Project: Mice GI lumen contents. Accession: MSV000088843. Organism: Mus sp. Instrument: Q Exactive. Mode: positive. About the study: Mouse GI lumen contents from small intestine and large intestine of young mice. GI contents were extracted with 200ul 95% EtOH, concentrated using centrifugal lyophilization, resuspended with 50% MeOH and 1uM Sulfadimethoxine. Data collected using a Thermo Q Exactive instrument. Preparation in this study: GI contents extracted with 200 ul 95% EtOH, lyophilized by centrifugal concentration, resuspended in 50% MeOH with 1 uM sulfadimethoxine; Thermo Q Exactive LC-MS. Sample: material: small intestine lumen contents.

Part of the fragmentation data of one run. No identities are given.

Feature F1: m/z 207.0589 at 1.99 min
```text
207.0588 100%
164.0402 26%
84.9597 9%
163.0325 6%
125.9863 3%
165.0439 3%
143.9970 2%
184.9696 1%
90.9766 1%
```

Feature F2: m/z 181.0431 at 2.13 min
```text
113.9638 100%
163.0324 83%
181.0431 74%
141.9588 30%
72.9373 15%
131.9745 13%
159.9691 10%
111.9684 10%
97.9688 8%
164.0351 7%
90.9477 5%
139.9634 3%
56.9426 3%
130.9666 2%
88.9320 2%
```

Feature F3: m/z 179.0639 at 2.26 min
```text
179.0638 100%
163.0323 27%
164.0401 18%
111.9684 12%
139.9635 5%
174.9847 2%
155.9743 2%
129.9792 1%
157.9743 1%
170.8918 1%
141.1401 1%
126.8365 1%
84.9596 1%
117.0941 1%
63.0596 1%
118.0700 1%
112.1014 1%
65.0008 1%
```

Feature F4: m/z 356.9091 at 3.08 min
```text
90.9766 100%
220.9344 72%
288.9216 27%
351.6723 6%
269.7888 5%
133.0869 5%
56.9815 4%
80.9349 4%
52.9812 4%
```

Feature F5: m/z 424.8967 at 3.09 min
```text
90.9765 100%
220.9344 50%
288.9218 43%
357.1947 8%
250.2554 7%
149.1142 7%
177.2215 7%
85.0444 7%
203.1041 7%
183.1130 7%
216.2460 7%
144.9455 6%
118.0019 6%
84.0134 6%
90.8708 6%
67.0008 6%
```

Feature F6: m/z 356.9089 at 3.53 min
```text
90.9766 100%
220.9343 66%
288.9216 35%
193.8782 8%
74.9516 7%
88.9380 5%
97.9891 4%
67.9964 4%
```

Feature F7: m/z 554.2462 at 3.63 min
```text
148.0040 100%
554.2450 70%
163.9776 18%
538.2817 14%
413.2640 12%
429.2411 12%
536.2381 11%
452.5197 9%
435.2143 8%
364.4093 7%
430.6902 7%
304.3391 7%
551.2014 7%
78.0314 7%
148.1026 6%
67.0539 6%
```

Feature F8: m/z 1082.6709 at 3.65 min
```text
462.2669 100%
337.2523 73%
126.0221 45%
319.2418 38%
463.2701 27%
480.2773 24%
338.2557 21%
227.1430 20%
209.1325 18%
208.0640 16%
498.2884 16%
213.1640 10%
516.2992 9%
199.1483 9%
159.1166 8%
241.1946 7%
320.2453 7%
481.2814 6%
227.1796 6%
145.1012 4%
210.1361 4%
161.1323 4%
```

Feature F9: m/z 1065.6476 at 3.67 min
```text
462.2673 100%
337.2524 60%
126.0220 47%
319.2412 34%
208.0639 21%
209.1323 20%
463.2708 20%
227.1427 16%
338.2556 14%
498.2888 12%
213.1637 12%
480.2785 11%
516.2999 10%
185.1334 9%
228.1458 8%
282.3271 7%
72.9466 7%
80.0809 6%
55.0424 6%
63.0232 6%
66.9509 6%
58.9516 5%
```

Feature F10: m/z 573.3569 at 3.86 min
```text
197.0811 100%
198.0840 19%
126.0221 13%
396.0892 9%
413.7752 8%
253.1938 7%
311.7488 7%
268.8076 7%
211.1481 7%
56.0331 6%
```

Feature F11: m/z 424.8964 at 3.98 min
```text
90.9766 100%
220.9345 70%
288.9215 39%
181.8097 6%
143.0293 5%
308.7155 5%
289.7106 5%
122.1564 5%
85.8683 4%
63.0937 4%
```

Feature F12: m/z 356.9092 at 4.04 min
```text
90.9766 100%
220.9344 74%
288.9221 23%
80.9479 4%
67.9669 3%
53.9078 3%
57.9091 2%
```
